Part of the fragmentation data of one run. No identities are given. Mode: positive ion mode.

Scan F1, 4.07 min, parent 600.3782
600.3743;100
147.1064;12
336.8402;12
598.4073;11
490.1926;10
363.8715;10
437.1927;10
96.9182;9
403.1756;8
89.0578;8
534.9044;8
157.0866;7
588.9556;7
500.2011;7
510.3378;7
539.0703;7
351.1840;7
399.0008;7
420.6832;7
448.8930;7
533.2750;7
254.1482;6
490.8569;6
555.8444;6
558.3736;6
424.2439;6
494.8975;6
480.6715;6

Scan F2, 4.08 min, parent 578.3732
578.3666;100
387.2542;11
147.1004;10
191.1249;9
274.7454;8
309.0060;8
303.2087;8
362.8350;8
205.1420;7
206.1269;7
481.2198;7
498.9174;7
133.0883;7
315.0541;7
192.1329;7
432.8428;7
222.8674;6
287.2260;6
338.7771;6
456.9719;6
437.1863;6
117.0565;6
268.1754;5
439.1283;5
521.1166;5
461.0075;4
549.2957;4
421.2201;4

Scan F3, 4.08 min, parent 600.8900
598.9080;100
116.0768;79
401.7416;79
352.8241;75
458.7296;73
147.1062;69
253.1588;67
133.0856;65
235.1419;65
191.1282;62
511.8248;62
538.0084;62
599.2700;62
89.0522;58
368.2642;58
168.9925;56
284.1693;56
539.3010;54
599.3612;52
329.1848;50
555.0558;50
307.2036;48
480.7771;48
521.1889;46
389.2385;44
586.2126;44
558.2703;40
301.8851;38

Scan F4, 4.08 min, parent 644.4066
644.4018;100
220.9413;18
260.1601;18
143.0535;16
430.7749;15
515.0962;15
551.3068;15
469.1747;14
87.0422;13
310.9216;13
147.1040;13
611.2921;13
235.1543;12
338.2785;12
523.2989;12
635.3968;12
119.9553;11
347.2042;11
521.7696;11
143.0855;10
191.1366;10
142.9384;9
640.9371;8
603.0366;8
641.5630;8
392.7669;7
618.3149;7
390.7802;7

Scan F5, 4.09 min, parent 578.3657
578.3654;100
552.3009;8
169.1128;7
415.2608;7
220.1443;6
393.0448;6
235.0975;6
101.0565;6
567.3778;6
117.0924;5
307.8719;5
530.9769;5
99.9856;5
118.0938;5
145.0882;5
500.8707;5
529.9349;5
116.0860;5
161.1139;5
536.9570;5
306.8962;5
307.2160;5
530.7216;5
191.1221;4
359.0081;4
141.0886;4
426.7810;4
476.8206;4

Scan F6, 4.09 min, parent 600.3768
600.3756;100
597.3776;13
356.1951;6
597.8877;5
505.1847;5
564.4304;5
134.0904;4
476.8700;4
196.0840;4
477.2720;4
499.2211;4
414.8626;4
356.8277;4
408.3213;4
597.0496;4
186.1236;3
332.8712;3
492.0503;3
515.1629;3
598.3239;3
218.9565;3
597.3321;3
453.9700;3
266.9431;3
564.3459;3
351.2336;3
596.2622;3
446.3251;3

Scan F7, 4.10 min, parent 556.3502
556.3517;100
103.0734;13
523.6003;8
147.1033;8
553.3304;7
388.7776;7
81.0313;6
131.0690;5
399.3298;5
554.1921;5
142.9346;5
133.0853;5
361.0199;4
437.2567;4
457.8525;4
521.2540;4
553.2571;4
497.0188;4
554.3379;4
379.9157;3
454.2296;3
365.1906;3
152.9636;3
418.7906;3
399.8164;3

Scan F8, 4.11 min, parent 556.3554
556.3489;100
133.0929;20
147.1050;14
87.0425;12
180.1055;12
159.1384;9
500.9954;9
514.3626;9
548.3598;9
392.7926;8
274.7874;7
553.0067;7
263.1768;7
253.0109;6
473.1974;6
478.2964;6
285.1272;6
282.1768;6
293.1955;6
516.1886;6
204.1760;6
271.8885;5
510.9375;5
260.9456;5
467.7411;5
238.1564;4
525.3571;4
422.2192;4

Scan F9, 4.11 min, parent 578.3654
578.3640;100
404.1989;10
133.0856;8
287.1693;8
218.9984;8
389.4129;8
147.1062;8
267.1476;7
89.0604;7
103.0418;7
338.9301;7
437.1756;7
545.3594;6
573.2455;6
193.1126;6
305.1225;6
402.2606;6
426.8136;6
220.9334;5
478.3055;5
537.2369;5
305.8567;5
393.7265;5
487.0785;5
210.9489;4
215.1690;4
493.0426;4
421.1932;3

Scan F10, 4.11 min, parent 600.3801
600.3750;100
89.0604;22
597.3306;13
191.1342;13
205.1529;13
468.4126;11
220.1564;10
572.8337;10
142.9447;9
257.1695;9
570.3533;9
259.1250;8
491.8018;8
512.8027;8
105.0884;8
188.9235;8
582.2504;8
597.2599;8
133.0827;7
521.1992;7
564.9634;7
83.0205;7
585.6584;7
598.3498;7
464.9181;7
436.9127;6
459.1279;6
477.2997;6

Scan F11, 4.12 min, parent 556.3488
556.3472;100
133.0854;11
154.1084;5
223.0229;5
553.3354;5
145.0875;5
434.9775;4
521.8050;4
388.8835;4
238.1497;4
191.1232;4
175.0343;3
379.2498;3
455.8052;3
493.3655;3
147.0979;3
332.2623;3
281.9622;3
243.2163;3
331.2021;3
378.8634;3
458.8041;3
495.3327;3
252.1094;3
495.8460;3
535.2739;3
426.1219;3
401.1848;2

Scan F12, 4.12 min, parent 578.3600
578.3574;100
208.1158;22
511.1024;17
87.0430;14
161.1165;14
576.0201;14
103.0767;13
191.0828;13
476.7905;13
535.9507;13
254.8967;12
276.7947;12
464.4642;12
537.2050;12
493.0850;12
534.3099;11
177.1130;11
240.2094;10
383.1465;10
575.3546;10
299.1344;10
557.0682;10
81.0309;10
254.1002;10
381.3356;10
461.1552;10
319.9178;9
463.3236;9

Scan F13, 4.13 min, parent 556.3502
556.3558;100
103.0726;20
191.1393;15
109.0780;15
495.0472;14
89.0580;13
488.6997;13
254.9577;12
545.8679;12
496.0255;12
176.1226;11
374.2155;11
142.9407;11
87.0437;10
213.1051;10
475.0796;10
545.3503;10
458.8567;10
515.2648;10
306.8408;9
201.1521;9
444.7217;9
539.1981;9
550.9191;9
553.3431;9
148.1061;9
524.3151;9
342.9152;8

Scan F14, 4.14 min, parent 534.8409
534.8421;100
89.0604;20
454.4796;17
145.1289;16
145.0998;16
260.1579;15
531.2194;15
83.0858;15
375.1593;15
504.5031;14
161.1157;14
190.1389;14
314.8132;14
419.9586;14
533.3168;14
221.1458;13
220.0462;12
147.1051;12
80.9456;11
98.0953;11
454.2072;11
529.7861;10
417.2482;10
127.0286;9
296.9157;9
343.3334;7
284.8101;7
379.2626;7

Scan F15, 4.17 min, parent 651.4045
651.4066;100
644.5172;16
622.0264;15
617.8791;13
218.0785;13
147.0950;11
219.1662;11
520.8817;11
539.0963;11
431.2264;10
89.0565;10
178.8728;9
372.9643;9
191.1255;9
557.1626;9
648.9278;8
622.3559;8
455.2645;8
264.8738;7
438.1846;7
517.7430;7
589.9832;7
613.3853;7
565.0831;7
573.1547;7
649.4395;7
337.2809;7
614.1472;6

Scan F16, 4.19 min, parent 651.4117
651.4095;100
599.9444;12
337.1093;12
86.0973;10
449.7409;9
148.1049;8
309.1322;8
430.9698;7
89.0593;7
372.2913;7
552.2456;7
251.1667;6
310.8459;6
347.0872;6
178.1182;6
406.7809;6
533.7405;6
616.1849;6
531.2241;6
262.9185;6
348.8710;6
440.8405;6
576.1027;5
610.2007;5
236.1230;5
269.2189;5
295.0038;5
379.2379;5

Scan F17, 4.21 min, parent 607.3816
607.3856;100
604.9163;24
549.3362;14
414.3411;13
103.0791;13
578.3619;13
479.7744;12
605.3851;11
191.1193;10
361.9143;10
199.0401;10
85.0688;9
183.1114;9
203.1481;9
582.8127;9
604.8745;9
582.7451;9
323.0052;9
394.7964;9
563.0968;9
480.8036;9
500.7682;9
187.1325;8
368.8772;8
160.9159;8
604.3904;8
436.3076;8
365.2556;7

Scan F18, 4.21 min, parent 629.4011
629.3962;100
585.3961;10
626.9044;10
316.2029;9
608.3391;9
157.1223;8
224.0177;8
352.7516;8
117.0890;7
441.1390;7
471.9030;6
566.9597;6
216.1244;6
593.2579;6
158.0906;6
462.2787;6
464.2715;6
348.0116;5
495.1247;5
525.1661;5
89.0566;5
475.2190;5
347.1888;5
372.8424;5
255.7901;4
447.8794;4
461.2648;4
465.2214;4

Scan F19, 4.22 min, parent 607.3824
607.3824;100
87.0807;10
147.1002;9
191.1299;9
329.2024;9
534.0419;9
538.8618;8
587.6623;8
133.0868;8
553.4371;8
263.1671;6
415.0582;6
89.0584;6
161.1082;6
562.2261;6
566.2713;6
605.3918;6
476.1652;5
544.9432;5
571.8625;5
501.2565;5
219.1507;5
361.2212;5
448.7527;5
473.0282;5
581.1019;5
445.7467;5
494.7721;5

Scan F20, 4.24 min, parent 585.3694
585.3738;100
147.1006;17
101.0582;9
103.0755;9
167.8875;8
583.2625;8
436.1439;8
583.6859;8
205.1004;8
533.4089;8
497.1990;7
382.1816;7
133.0845;7
541.2552;6
169.0812;6
291.0801;6
131.0860;6
568.7936;6
241.1353;6
492.2912;6
532.4264;6
398.8153;5
478.7523;5
192.9962;5
295.2047;5
329.7304;5
479.1930;5
299.1315;5

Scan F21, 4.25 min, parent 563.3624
563.3619;100
103.0733;26
354.9672;14
201.1087;13
447.7063;13
254.9228;12
438.2737;12
426.7506;12
89.0589;11
523.2100;11
475.4490;11
443.7065;10
560.8609;10
183.1333;10
199.0221;10
337.9026;10
500.8768;10
422.9291;10
437.1487;10
499.6610;9
325.0869;8
406.7361;8
507.2321;8
279.0076;8
522.7880;8
336.1648;8
359.1911;7
388.2911;7

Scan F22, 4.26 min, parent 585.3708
585.3734;100
583.2549;29
89.0595;28
103.0741;27
205.1412;25
574.8925;19
345.8931;17
99.0838;17
553.8475;17
159.1388;17
565.3384;17
298.1093;16
297.1505;16
267.1938;15
469.4055;15
329.2344;15
101.0951;15
392.3249;15
522.8331;15
299.1563;14
361.2271;14
459.2749;14
154.1106;14
216.9247;13
208.8297;13
579.7801;13
447.1656;12
397.1559;12

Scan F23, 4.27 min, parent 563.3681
220.1562;100
259.1504;86
219.1593;71
209.0144;66
528.3859;66
135.0049;64
140.0927;58
420.7974;58
81.0245;56
263.1846;56
533.8391;56
539.2924;54
329.0323;51
395.0760;51
310.3090;49
527.0593;44
376.8065;42
456.2789;42
248.8786;41
457.1840;41
561.3702;39
371.0255;37
500.7397;37
543.1772;37
205.1409;36
241.1601;34
524.1929;34
551.3445;31

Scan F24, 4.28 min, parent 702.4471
702.4497;100
644.0129;67
664.8958;15
675.3759;15
576.7385;13
320.9947;12
633.2748;12
670.4169;12
219.1181;12
676.9227;12
338.7840;11
377.2331;11
644.9661;11
217.0907;11
541.3616;11
639.3842;11
367.2373;11
699.3661;11
159.0882;10
636.3875;10
101.0770;10
492.1369;10
617.7048;10
223.1565;10
418.8211;10
645.0181;10
147.0997;9
265.1622;9

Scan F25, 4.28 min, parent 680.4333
680.4379;100
103.0750;14
473.1501;14
311.1503;13
635.0001;12
636.9991;10
677.9176;10
183.1307;10
544.6967;10
579.3262;9
589.6395;9
592.1773;9
223.1451;9
396.2405;9
99.9843;9
640.9858;9
280.8608;8
370.7541;8
571.1301;8
585.1751;7
428.6905;6
644.3950;6
591.6655;6
677.3027;6
562.7772;5
484.1618;5
632.1555;5
547.5366;5

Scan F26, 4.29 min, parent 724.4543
724.4596;100
209.1262;11
720.2774;11
159.0908;10
720.9077;8
638.5724;8
110.0699;8
555.2856;7
484.2477;7
535.7942;7
137.0796;6
315.1859;6
655.9484;6
157.0981;6
670.4016;6
103.0758;6
216.1378;6
309.1563;6
301.1888;6
467.1995;6
687.7278;6
195.0780;6
586.3994;6
632.0802;6
669.6149;6
717.4214;6
661.5179;5

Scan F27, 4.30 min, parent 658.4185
658.4167;100
103.0773;25
656.4361;24
149.0861;11
375.9863;11
329.3368;11
614.1744;11
177.1069;10
428.9390;10
546.8479;10
618.1735;10
104.0396;10
195.1032;10
134.0934;9
263.1865;9
274.9069;9
86.0960;9
120.0788;9
550.8126;9
175.0311;8
425.0811;8
534.3139;8
582.1425;8
474.8577;8
547.1562;8
557.1721;8
329.1170;7
480.1806;7

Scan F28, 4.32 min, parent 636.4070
636.4072;100
504.3238;12
537.2935;10
179.1117;9
598.5268;9
633.8096;9
312.0984;9
99.0809;9
243.1710;7
529.2742;7
549.6405;7
574.0991;7
594.1394;7
321.2382;7
416.2423;7
161.1210;7
372.7928;7
163.1206;7
89.0600;6
463.3254;6
385.1401;6
617.3468;6
581.3671;6
165.0676;6
634.3734;6
395.9429;6
562.2248;6
589.0190;6

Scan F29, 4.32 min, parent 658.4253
658.4225;100
133.0852;19
187.1336;12
306.0988;10
585.2306;10
207.1629;10
209.1014;10
413.9784;10
157.0993;9
161.1185;9
178.1170;9
213.1503;8
147.1035;8
558.1283;8
483.9973;8
533.7679;8
603.7468;8
616.1867;8
655.9205;8
648.8732;7
221.1756;7
641.2137;7
461.2675;7
497.1926;7
191.1284;6
622.3998;6
263.1762;6
481.7233;6

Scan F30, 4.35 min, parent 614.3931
614.3966;100
189.1509;17
103.0750;15
558.1708;13
271.1120;13
529.1599;13
227.0916;11
611.0992;11
605.7703;11
428.7891;11
299.1456;10
514.1387;10
437.2038;10
255.2169;10
156.9247;9
331.8137;9
380.8236;9
543.8893;9
234.1582;9
423.2871;8
288.1860;8
599.2336;8
392.8270;8
499.6616;8
341.0179;7
548.6877;7
548.7521;7
385.2317;7

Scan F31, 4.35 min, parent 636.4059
636.4006;100
172.1135;21
473.2073;19
198.1335;16
337.2395;15
289.1855;14
554.1603;14
591.3322;14
551.3461;14
350.0224;13
444.2617;13
600.8517;12
625.4195;12
221.1666;12
276.1140;12
522.6873;12
581.3398;12
591.0571;12
617.8433;11
261.0905;11
182.9261;10
205.1464;10
139.0381;9
593.3204;9
619.4185;9
89.0572;8
528.9936;8
527.7295;8

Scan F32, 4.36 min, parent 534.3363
534.3395;100
531.8305;21
192.1333;11
399.0747;11
314.9906;11
522.0799;11
508.2223;10
318.7330;10
497.2863;10
531.2854;10
234.1620;9
172.1069;9
203.1626;9
358.7952;8
286.8543;8
285.1651;7
329.0393;7
431.7141;7
267.9837;7
327.8447;7
494.1754;7
509.2327;7
346.7903;7
442.0162;7
342.9031;6
462.2305;5
133.0960;5
457.2633;5

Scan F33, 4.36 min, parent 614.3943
614.3899;100
578.3622;19
115.1136;14
177.1167;14
375.6774;14
568.9817;12
459.8032;12
572.1675;12
103.0673;11
192.1354;11
329.0823;11
583.2503;11
603.3693;11
548.8046;10
195.0788;10
499.1563;10
612.1541;10
351.7960;9
401.3436;9
416.8599;8
537.1241;8
301.0583;8
171.0330;8
411.0728;7
101.0948;7
401.9178;7
529.7725;7
273.1881;7

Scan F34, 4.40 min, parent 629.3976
629.4002;100
258.9748;19
177.1073;14
493.0016;12
513.1422;12
75.0459;11
175.1284;11
411.8087;11
144.0762;11
183.0850;11
101.0952;10
343.2226;10
455.0918;10
491.3059;10
307.0939;9
477.2593;9
593.0353;9
603.0344;9
547.2192;9
535.2100;8
89.0555;8
220.1761;8
450.3808;8
421.7700;7
573.9328;7
476.7759;7
575.3740;7
578.8114;7

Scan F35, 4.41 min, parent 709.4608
629.9073;100
702.6403;79
607.3994;71
133.0846;61
548.9841;61
162.9051;55
177.1134;55
594.7050;53
101.0599;51
496.1293;50
593.7600;48
366.7114;47
391.2650;45
704.3879;45
100.0806;44
341.2535;41
578.8530;41
649.2327;41
200.9484;39
324.8124;39
377.2234;39
651.2230;39
535.8124;38
598.4675;38
607.3417;38
547.6493;35
580.0364;35
249.1730;32

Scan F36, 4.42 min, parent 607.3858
607.3886;100
89.0540;15
200.9540;12
541.1833;12
237.1595;11
375.2332;11
507.5607;11
133.0927;11
157.1005;10
162.9039;10
185.1641;10
596.8459;10
116.9704;10
175.1149;10
561.8555;10
605.3661;10
577.3652;9
177.1103;9
575.3559;9
605.8549;9
131.0705;8
196.8770;8
188.8958;8
212.0897;8
364.9163;8
524.2655;7
159.1382;7
464.5143;7

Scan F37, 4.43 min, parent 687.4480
161.1221;100
103.0788;89
577.6182;82
658.4266;82
207.1243;77
282.8244;67
131.1057;61
684.9771;59
355.8101;57
435.3320;57
488.0770;57
569.6431;57
244.8962;56
117.0901;54
183.1263;52
250.1748;52
551.8542;52
406.7688;48
613.0460;44
663.0706;44
191.1309;43
227.1279;41
455.3165;41
249.1705;38
552.9305;38
288.8455;36
495.1107;36
667.8518;36

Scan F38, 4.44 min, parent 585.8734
585.8735;100
583.2779;29
283.0094;17
191.1321;13
300.1447;13
374.0259;12
579.3791;12
235.1578;12
470.7002;12
179.0980;11
297.1161;11
496.6560;11
546.2536;11
417.0555;10
467.1960;10
509.2146;10
584.3653;10
336.7507;9
464.2296;9
87.0417;9
336.8647;9
342.8089;9
360.3365;9
489.6945;8
225.0704;7
584.2396;7
474.1425;7
521.3377;7

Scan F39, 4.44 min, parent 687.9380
687.9361;100
147.1010;32
194.1190;21
667.9644;17
235.1252;17
254.0436;17
529.2286;16
101.0941;15
239.1512;15
456.2773;14
144.9801;13
145.1249;13
590.6512;13
613.8608;13
584.2721;13
99.9848;12
427.3083;12
667.0707;12
651.4033;11
182.8208;11
627.2333;11
175.0353;11
286.1411;11
577.3758;11
599.5643;11
684.8709;11
684.9505;11
200.0886;10

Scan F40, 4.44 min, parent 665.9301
665.9286;100
664.3839;21
657.1602;19
622.0082;17
150.1212;16
154.1143;16
453.7527;16
354.2625;15
498.7346;14
623.0349;14
546.1653;14
89.0598;13
187.1293;13
589.7761;12
219.1664;12
294.1838;11
461.7459;11
114.1430;11
307.2117;11
627.6970;11
160.1390;10
340.0804;10
503.7500;10
258.1020;10
399.2625;9
527.2800;9
248.1677;9
277.2002;9

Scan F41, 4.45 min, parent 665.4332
665.4277;100
89.0593;21
101.0929;18
604.5604;14
495.2394;13
137.1344;13
295.1147;12
621.2775;12
412.1345;12
662.4207;12
618.9402;11
581.6248;10
407.1730;9
486.2036;9
576.7499;9
614.4636;9
663.4228;9
288.0055;9
360.2133;9
439.1997;9
477.6749;9
129.1020;9
162.9060;9
467.2635;9
549.3227;9
663.7593;9
558.6428;8
210.9697;8

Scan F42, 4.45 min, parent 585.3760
585.3732;100
256.1265;13
414.2733;13
583.2604;13
582.8992;12
230.1553;11
115.1094;11
231.1414;10
293.2034;10
578.8627;10
180.0802;9
495.1355;9
189.1471;9
200.9122;9
538.2001;9
147.0984;9
229.1301;9
473.1122;8
583.2155;8
329.9449;8
161.1141;8
565.3132;7
583.3930;7
222.8778;7
399.1779;7
208.1242;7
210.9037;7
249.8203;7

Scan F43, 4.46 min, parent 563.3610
563.3589;100
191.1321;13
101.0975;10
274.8596;10
179.1176;9
147.0991;8
131.0777;8
133.0835;7
467.3150;7
476.7534;7
546.2352;7
561.3984;7
140.0664;7
286.2814;7
523.8542;7
560.3298;7
167.1178;6
357.1568;6
243.1335;6
280.8280;6
457.2090;6
217.1820;6
496.7995;6
514.9846;6
199.0935;6
497.9171;5
519.8842;5
262.9964;5

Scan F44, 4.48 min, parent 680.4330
680.4271;100
271.1671;14
643.4240;13
678.4222;13
453.5013;11
263.1913;9
376.2455;9
175.1347;9
564.7266;9
534.7217;8
566.7005;8
421.2234;7
662.1320;7
191.1211;7
444.8148;7
627.1980;7
284.0717;6
622.7076;6
341.0286;6
445.3141;6
296.1057;5
501.7032;5
254.8590;5
639.1063;5
330.9997;5
591.3512;5
347.0134;4
529.7784;4

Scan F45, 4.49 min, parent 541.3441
541.3438;100
278.8184;15
133.0847;14
123.0937;12
159.1135;12
173.1221;10
340.1987;10
419.0688;10
539.3702;9
117.0904;8
307.8660;8
538.6469;8
372.8866;8
191.1320;8
209.1252;8
437.0276;8
516.9720;8
539.7892;8
287.8263;8
103.0402;7
315.2197;7
402.8740;7
420.8316;7
507.3177;7
113.0580;7
502.3999;7
233.1754;7
248.1976;7

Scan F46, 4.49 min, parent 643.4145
643.4113;100
283.0196;16
165.0998;14
372.9026;13
517.0335;12
117.0901;12
241.0749;12
425.0288;11
641.8570;11
120.8384;11
640.3998;10
507.0091;10
161.1132;10
187.1320;10
325.9604;10
369.0374;10
476.6831;10
489.0623;10
115.0746;9
606.0112;9
277.2042;9
499.9619;9
278.1929;9
441.3128;8
598.1066;8
345.1815;8
101.0547;8
618.0274;7

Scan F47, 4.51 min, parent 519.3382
519.3377;100
343.2055;9
517.2876;9
493.8130;8
243.0565;8
461.2529;7
155.9864;7
328.1501;6
455.7340;6
473.6951;6
337.0384;5
446.7309;5
450.2384;5
457.3317;5
501.3849;5
107.0695;5
336.2240;5
392.7514;5
479.7625;4
476.9088;4
133.0215;4
290.7489;4
417.7170;4
458.4493;4
479.3070;4
503.1152;4
498.7651;3

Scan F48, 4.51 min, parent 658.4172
658.4117;100
617.1952;25
235.1633;16
423.0049;13
436.9914;13
147.1037;13
582.3539;13
153.1012;13
655.3517;13
479.1870;12
496.7693;12
570.8248;12
240.0349;12
608.2535;11
173.1294;11
656.7570;11
656.1766;11
209.1002;10
536.8972;10
597.2864;10
187.0690;9
230.1579;9
407.2868;9
103.0750;9
415.7715;9
136.9788;9
438.0936;9
502.9279;8

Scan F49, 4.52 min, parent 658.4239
658.4232;100
656.4311;25
541.2521;14
596.0474;14
213.1570;14
524.1511;11
616.1758;11
577.6931;10
212.1124;10
618.1923;10
335.1108;9
355.1980;9
572.2719;9
518.8098;8
147.0927;8
169.1337;8
388.2491;8
639.3658;8
157.1039;8
355.1699;8
86.0875;8
185.1671;8
337.0081;8
558.7454;8
602.7625;8
584.7537;7
306.7958;7
311.1786;7

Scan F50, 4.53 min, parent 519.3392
519.3324;100
517.3147;30
405.3069;21
90.9747;19
220.9448;18
450.2838;18
281.1379;15
95.0844;15
500.3392;14
412.8386;13
495.0538;12
89.0576;12
103.0754;11
290.1218;10
312.7654;9
410.8207;9

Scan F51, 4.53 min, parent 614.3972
614.3943;100
563.3079;18
159.1362;16
480.2114;16
175.9943;14
134.0841;13
135.0083;13
90.0635;12
101.0986;11
555.3834;11
286.8185;11
483.2179;11
486.9725;11
518.0200;11
557.0933;11
107.9534;10
611.3185;10
415.2778;10
478.2137;10
507.1234;10
517.1356;10
421.1907;9
299.1389;9
331.9644;9
503.8275;9
147.1062;9
494.1914;9
292.9254;8

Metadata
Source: Homo sapiens
MS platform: maXis
Preparation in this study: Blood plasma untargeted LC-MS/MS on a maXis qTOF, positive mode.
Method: LC-MS/MS positive mode maXis
Material: blood plasma
Time: 000 min after dosing
Treatment: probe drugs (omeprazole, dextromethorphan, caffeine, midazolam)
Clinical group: before antibiotics
Study: INN - Drug Metabolism Blood
MassIVE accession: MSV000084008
